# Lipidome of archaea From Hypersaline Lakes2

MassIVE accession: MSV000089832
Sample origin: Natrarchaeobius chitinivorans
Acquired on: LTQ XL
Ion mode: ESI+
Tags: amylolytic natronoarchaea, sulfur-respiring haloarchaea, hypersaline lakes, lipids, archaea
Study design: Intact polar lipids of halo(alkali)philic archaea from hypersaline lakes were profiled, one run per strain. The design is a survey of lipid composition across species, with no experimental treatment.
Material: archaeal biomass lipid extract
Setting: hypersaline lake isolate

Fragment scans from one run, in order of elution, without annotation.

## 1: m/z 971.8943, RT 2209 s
- Major [> 15 %]: 249.173; 939.717; 953.651; 954.710
- Minor [≤ 15 %]: 230.942; 803.778; 940.713

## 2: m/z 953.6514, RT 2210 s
- Major [> 15 %]: 231.068; 249.142; 529.341; 585.352; 599.516; 655.591
- Minor [≤ 15 %]: 217.101; 250.205; 253.241; 267.326; 305.212; 319.392; 357.305; 389.659; 427.499; 435.389; 449.399; 491.364; 505.351; 519.264; 530.334; 571.336; 586.454; 603.403; 673.427; 705.647; 921.662

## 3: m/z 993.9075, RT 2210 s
- Major [> 15 %]: 270.993; 289.073; 527.594; 745.891; 746.912; 825.802; 826.792; 881.891; 882.937; 961.770; 962.872; 975.878; 976.869
- Minor [≤ 15 %]: 272.114; 457.427; 458.384; 528.635; 625.510; 695.553; 713.562; 747.916; 807.826; 827.811; 884.016; 899.839; 900.947; 963.834; 977.922

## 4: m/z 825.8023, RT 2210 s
- Major [> 15 %]: 527.601; 745.898; 746.914
- Minor [≤ 15 %]: 457.282; 529.542; 728.790; 747.914

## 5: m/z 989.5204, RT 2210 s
- Major [> 15 %]: 969.950; 971.289; 986.946; 987.881
- Minor [≤ 15 %]: 406.431; 689.971; 713.400; 714.771; 734.649; 739.024; 745.988; 747.060; 784.337; 851.669; 852.784; 854.890; 908.737; 921.995; 927.678; 936.651; 938.541; 941.354; 947.071; 955.839; 969.121; 972.014; 973.446; 980.670

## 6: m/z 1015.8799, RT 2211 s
- Major [> 15 %]: 293.000; 847.790; 848.798; 997.862; 998.850; 1015.894
- Minor [≤ 15 %]: 261.073; 294.114; 479.362; 881.765; 983.830; 984.919

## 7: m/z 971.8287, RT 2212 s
- Major [> 15 %]: 249.060; 939.742; 953.675; 954.744
- Minor [≤ 15 %]: 231.008; 803.769; 940.840

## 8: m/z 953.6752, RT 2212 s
- Major [> 15 %]: 249.113; 337.337; 529.386; 585.479; 599.434; 655.527
- Minor [≤ 15 %]: 216.993; 231.123; 250.225; 339.308; 357.118; 435.364; 449.401; 505.603; 519.469; 571.516; 603.301; 656.454; 673.430; 723.563; 915.581

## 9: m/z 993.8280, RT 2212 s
- Major [> 15 %]: 271.042; 527.564; 745.830; 746.917; 825.836; 826.878; 881.972; 882.987; 961.899; 962.871; 975.913; 976.857
- Minor [≤ 15 %]: 272.129; 289.091; 457.344; 528.650; 625.515; 695.530; 713.499; 807.968; 808.904; 827.940; 883.971; 899.859; 900.900; 963.890; 977.725; 991.793

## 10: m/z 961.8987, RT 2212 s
- Major [> 15 %]: 257.011; 457.492; 527.645; 595.540; 745.754; 747.004; 826.070
- Minor [≤ 15 %]: 458.498; 593.569; 663.780; 807.976; 883.015; 892.110

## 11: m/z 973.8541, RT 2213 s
- Major [> 15 %]: 249.040; 939.749; 940.773; 953.705; 954.761; 955.718
- Minor [≤ 15 %]: 231.175; 803.760; 941.804

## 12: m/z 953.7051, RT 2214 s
- Major [> 15 %]: 231.037; 249.039; 529.317; 585.461; 599.419; 655.521
- Minor [≤ 15 %]: 216.962; 250.061; 281.038; 355.069; 357.427; 408.472; 425.830; 427.708; 435.476; 449.434; 491.326; 519.550; 530.368; 571.462; 586.567; 600.530; 603.331; 641.518; 656.603; 673.558; 674.532; 723.591

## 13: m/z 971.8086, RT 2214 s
- Major [> 15 %]: 249.041; 939.794; 953.755; 954.726
- Minor [≤ 15 %]: 231.189; 803.724; 940.773

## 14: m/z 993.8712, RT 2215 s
- Major [> 15 %]: 270.998; 527.492; 745.966; 746.980; 825.834; 826.799; 881.871; 882.889; 961.816; 962.880; 975.910; 976.951
- Minor [≤ 15 %]: 257.072; 271.945; 289.085; 457.495; 528.518; 625.472; 695.555; 713.500; 747.990; 807.702; 827.905; 884.070; 899.874; 900.747; 963.954; 978.050

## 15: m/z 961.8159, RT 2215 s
- Major [> 15 %]: 961.810
- Minor [≤ 15 %]: 257.127; 457.472; 519.268; 527.430; 528.369; 529.246; 593.575; 663.738; 681.727; 727.871; 728.870; 745.840; 746.820

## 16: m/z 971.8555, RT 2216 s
- Major [> 15 %]: 249.033; 939.745; 953.687; 954.729
- Minor [≤ 15 %]: 231.134; 803.645; 940.762

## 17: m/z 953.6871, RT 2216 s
- Major [> 15 %]: 230.999; 249.128; 529.381; 585.465; 599.403; 655.514
- Minor [≤ 15 %]: 217.021; 305.116; 319.321; 339.266; 357.284; 389.691; 435.437; 491.550; 505.270; 519.418; 530.478; 571.440; 586.430; 600.496; 603.307; 604.652; 641.541; 656.446; 673.658; 723.319; 724.015

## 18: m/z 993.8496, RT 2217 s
- Major [> 15 %]: 271.099; 527.475; 745.910; 746.936; 825.923; 826.871; 881.832; 882.832; 961.884; 962.860; 975.893; 976.860
- Minor [≤ 15 %]: 272.109; 289.085; 457.484; 528.496; 625.392; 695.547; 713.372; 747.908; 807.758; 827.845; 883.853; 899.836; 900.909; 963.984; 977.998; 991.858

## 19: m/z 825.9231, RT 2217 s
- Major [> 15 %]: 745.988; 747.156
- Minor [≤ 15 %]: 457.805; 527.485; 528.609; 727.870; 729.020; 748.072; 824.208

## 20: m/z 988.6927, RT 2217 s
- Major [> 15 %]: 986.872
- Minor [≤ 15 %]: 222.237; 393.294; 429.275; 601.189; 641.234; 687.754; 704.937; 713.516; 715.549; 723.705; 760.756; 782.636; 851.748; 853.634; 859.003; 918.630; 919.625; 921.908; 951.717; 954.582; 967.034; 968.609; 969.779; 971.015; 971.940; 972.796; 978.833

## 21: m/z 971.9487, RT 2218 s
- Major [> 15 %]: 249.133; 939.731; 953.735; 954.763
- Minor [≤ 15 %]: 231.139; 803.767; 940.776

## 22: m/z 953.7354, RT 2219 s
- Major [> 15 %]: 249.118; 407.660; 529.362; 585.391; 599.383; 655.651
- Minor [≤ 15 %]: 217.009; 231.078; 253.182; 305.019; 339.358; 408.691; 427.391; 428.656; 449.283; 491.291; 505.434; 519.559; 530.357; 571.419; 586.432; 600.529; 603.410; 641.735; 673.569; 674.726; 705.505; 723.702

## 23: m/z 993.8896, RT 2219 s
- Major [> 15 %]: 271.084; 289.102; 745.911; 746.918; 825.886; 826.888; 881.881; 882.945; 961.816; 962.853; 975.847; 976.902
- Minor [≤ 15 %]: 272.032; 457.424; 527.417; 528.534; 625.581; 643.592; 695.540; 713.525; 747.952; 807.723; 828.032; 884.018; 899.867; 963.866; 978.014

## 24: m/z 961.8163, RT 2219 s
- Major [> 15 %]: 239.146; 257.092; 527.614; 663.764; 745.957; 746.872
- Minor [≤ 15 %]: 458.429; 528.586; 529.716; 664.684; 807.836

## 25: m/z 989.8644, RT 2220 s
- Major [> 15 %]: 504.270; 527.674; 643.238; 644.615; 663.904; 690.027; 713.525; 723.507; 744.944; 745.876; 822.158; 852.980; 854.835; 865.825; 903.247; 921.927; 927.982; 940.792; 951.871; 953.710; 960.047; 962.928; 967.195; 970.730; 971.959; 974.039; 984.247; 987.835

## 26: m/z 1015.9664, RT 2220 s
- Major [> 15 %]: 292.965; 847.764; 848.869; 997.865; 998.919
- Minor [≤ 15 %]: 260.985; 294.093; 849.754; 881.869; 882.929; 983.830; 984.936

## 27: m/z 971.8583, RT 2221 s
- Major [> 15 %]: 249.024; 939.812; 953.768; 954.780
- Minor [≤ 15 %]: 231.125; 803.705; 940.820

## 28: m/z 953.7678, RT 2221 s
- Major [> 15 %]: 231.159; 249.004; 529.298; 585.496; 599.529; 655.406
- Minor [≤ 15 %]: 211.138; 217.052; 281.328; 305.150; 427.300; 428.012; 435.352; 449.432; 519.700; 530.348; 571.571; 586.594; 600.431; 603.324; 656.442; 673.509; 705.570; 723.760

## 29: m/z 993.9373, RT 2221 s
- Major [> 15 %]: 271.090; 289.136; 527.439; 745.908; 746.923; 825.866; 826.872; 881.860; 882.887; 961.758; 962.847; 975.817; 976.892
- Minor [≤ 15 %]: 257.179; 272.147; 457.539; 528.587; 625.514; 626.545; 713.471; 747.868; 808.039; 827.910; 883.976; 899.984; 900.884; 963.987; 977.992

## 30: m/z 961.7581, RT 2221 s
- Major [> 15 %]: 257.075; 457.492; 527.408; 663.611; 745.989; 747.071
- Minor [≤ 15 %]: 536.980; 593.349; 594.596; 607.592; 612.649; 664.585; 728.800; 747.885; 809.168; 881.863

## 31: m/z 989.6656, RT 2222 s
- Major [> 15 %]: 610.161; 713.631; 845.549; 852.048; 950.397; 952.688; 953.348; 955.571; 971.706; 976.741; 987.892
- Minor [≤ 15 %]: 447.677; 466.994; 603.488; 662.002; 689.775; 690.711; 739.893; 823.908; 915.961; 931.164; 938.249; 957.876; 958.758; 965.277; 969.103; 970.609; 972.817

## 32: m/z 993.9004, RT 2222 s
- Major [> 15 %]: 271.043; 745.851; 825.875; 826.762; 881.867; 882.938; 961.838; 962.919; 975.911
- Minor [≤ 15 %]: 289.231; 457.488; 527.549; 625.502; 695.643; 713.625; 714.583; 746.858; 899.840; 900.826; 976.886

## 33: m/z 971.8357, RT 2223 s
- Major [> 15 %]: 249.113; 939.720; 953.664; 954.780
- Minor [≤ 15 %]: 231.082; 803.787; 940.739

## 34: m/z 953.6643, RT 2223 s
- Major [> 15 %]: 249.019; 529.341; 585.391; 599.366; 603.284; 655.487
- Minor [≤ 15 %]: 211.213; 217.034; 230.987; 239.232; 253.270; 339.397; 355.080; 357.410; 389.666; 409.745; 427.371; 491.553; 505.501; 519.533; 571.536; 600.580; 656.479; 673.485; 705.630; 723.713

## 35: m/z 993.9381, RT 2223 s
- Major [> 15 %]: 271.019; 527.478; 745.943; 746.910; 825.800; 826.808; 881.856; 882.883; 961.885; 962.902; 975.946; 976.917
- Minor [≤ 15 %]: 272.077; 289.149; 457.477; 528.561; 625.379; 643.522; 747.808; 807.900; 808.969; 827.890; 883.956; 899.918; 900.860; 963.993; 977.960; 991.946

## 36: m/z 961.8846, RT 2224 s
- Major [> 15 %]: 257.096; 961.871
- Minor [≤ 15 %]: 457.725; 527.579; 528.695; 538.428; 593.200; 594.376; 663.563; 664.556; 682.449; 745.880; 746.754

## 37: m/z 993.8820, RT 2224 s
- Major [> 15 %]: 271.026; 745.951; 825.918; 881.855; 882.904; 961.809; 962.890; 975.839
- Minor [≤ 15 %]: 289.206; 457.529; 527.613; 625.529; 643.498; 747.008; 807.812; 826.952; 899.974; 900.932; 976.974; 992.024

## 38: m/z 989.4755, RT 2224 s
- Major [> 15 %]: 661.230; 713.706; 716.043; 852.030; 861.685; 970.042; 971.012; 986.718; 987.822
- Minor [≤ 15 %]: 337.076; 485.239; 586.654; 599.765; 641.509; 643.463; 690.581; 717.819; 718.802; 744.255; 780.543; 801.542; 892.070; 913.705; 929.629; 952.925; 957.792; 972.664; 973.928

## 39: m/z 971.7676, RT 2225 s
- Major [> 15 %]: 249.042; 939.730; 953.666; 954.775
- Minor [≤ 15 %]: 231.019; 803.873; 940.777

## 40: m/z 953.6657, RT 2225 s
- Major [> 15 %]: 249.054; 529.422; 585.408; 599.475; 603.274; 655.708
- Minor [≤ 15 %]: 207.120; 217.108; 231.042; 253.300; 305.047; 319.337; 355.194; 357.437; 409.007; 427.399; 435.144; 491.380; 505.320; 530.313; 571.481; 586.468; 600.609; 641.485; 673.514; 723.683; 920.694

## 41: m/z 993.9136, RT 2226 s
- Major [> 15 %]: 271.104; 745.917; 746.909; 825.846; 826.911; 881.948; 882.852; 961.806; 962.832; 975.857; 976.930
- Minor [≤ 15 %]: 272.141; 289.068; 457.461; 527.566; 528.554; 625.573; 643.580; 748.008; 807.903; 827.971; 883.968; 899.965; 900.937; 963.877; 977.933

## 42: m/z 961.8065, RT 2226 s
- Major [> 15 %]: 257.079; 527.237; 746.054; 747.047
- Minor [≤ 15 %]: 258.073; 457.561; 593.538; 594.622; 607.517; 611.322; 663.564; 682.603; 748.046; 809.021; 881.964

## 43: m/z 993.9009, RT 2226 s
- Major [> 15 %]: 271.006; 527.584; 745.831; 746.920; 825.790; 826.898; 882.022; 882.988; 961.799; 962.907; 975.985
- Minor [≤ 15 %]: 272.017; 289.107; 457.376; 528.571; 625.472; 713.739; 714.757; 807.823; 976.940

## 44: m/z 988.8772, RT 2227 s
- Major [> 15 %]: 713.543; 969.053; 971.214; 978.179; 986.968
- Minor [≤ 15 %]: 223.083; 347.361; 425.355; 503.339; 605.648; 646.732; 689.854; 690.814; 702.857; 741.573; 778.845; 783.266; 851.913; 919.859; 924.710; 928.447; 933.793; 938.815; 942.837; 954.755; 961.732; 969.658; 972.878

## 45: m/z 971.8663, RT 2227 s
- Major [> 15 %]: 249.077; 939.740; 953.716; 954.818
- Minor [≤ 15 %]: 230.995; 803.783; 940.809

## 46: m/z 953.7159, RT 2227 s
- Major [> 15 %]: 231.091; 249.150; 529.469; 585.384; 599.475; 603.321; 655.632
- Minor [≤ 15 %]: 197.088; 217.166; 235.195; 250.094; 253.200; 281.341; 355.302; 357.346; 427.360; 435.427; 449.429; 491.465; 505.514; 571.357; 600.383; 604.546; 641.559; 656.696; 673.435; 674.569; 723.513

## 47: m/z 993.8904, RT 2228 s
- Major [> 15 %]: 271.085; 745.901; 825.805; 826.849; 961.878; 962.943; 975.891; 993.878
- Minor [≤ 15 %]: 272.035; 289.207; 457.503; 458.397; 527.535; 528.599; 625.594; 695.611; 713.550; 746.838; 747.800; 827.907; 881.980; 882.958; 883.946; 899.880; 900.906; 963.958; 976.938; 977.962

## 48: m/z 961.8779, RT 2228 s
- Major [> 15 %]: 257.130; 527.495; 663.556; 664.869; 746.016; 746.956; 748.341
- Minor [≤ 15 %]: 458.492; 528.862; 593.502; 729.012; 959.891

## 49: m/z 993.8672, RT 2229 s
- Major [> 15 %]: 271.108; 745.818; 746.888; 825.864; 826.920; 881.949; 882.925; 961.863; 962.852; 975.867; 976.857
- Minor [≤ 15 %]: 257.099; 289.047; 457.352; 527.577; 528.591; 625.567; 713.674; 807.959; 899.936

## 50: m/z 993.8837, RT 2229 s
- Major [> 15 %]: 271.087; 745.865; 825.753; 881.948; 961.973; 975.906
- Minor [≤ 15 %]: 289.092; 457.447; 527.549; 625.586; 695.643; 713.557; 807.893; 839.768; 899.798; 991.715

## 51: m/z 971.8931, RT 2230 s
- Major [> 15 %]: 248.988; 939.788; 953.811; 954.756
- Minor [≤ 15 %]: 231.121; 803.713; 940.897
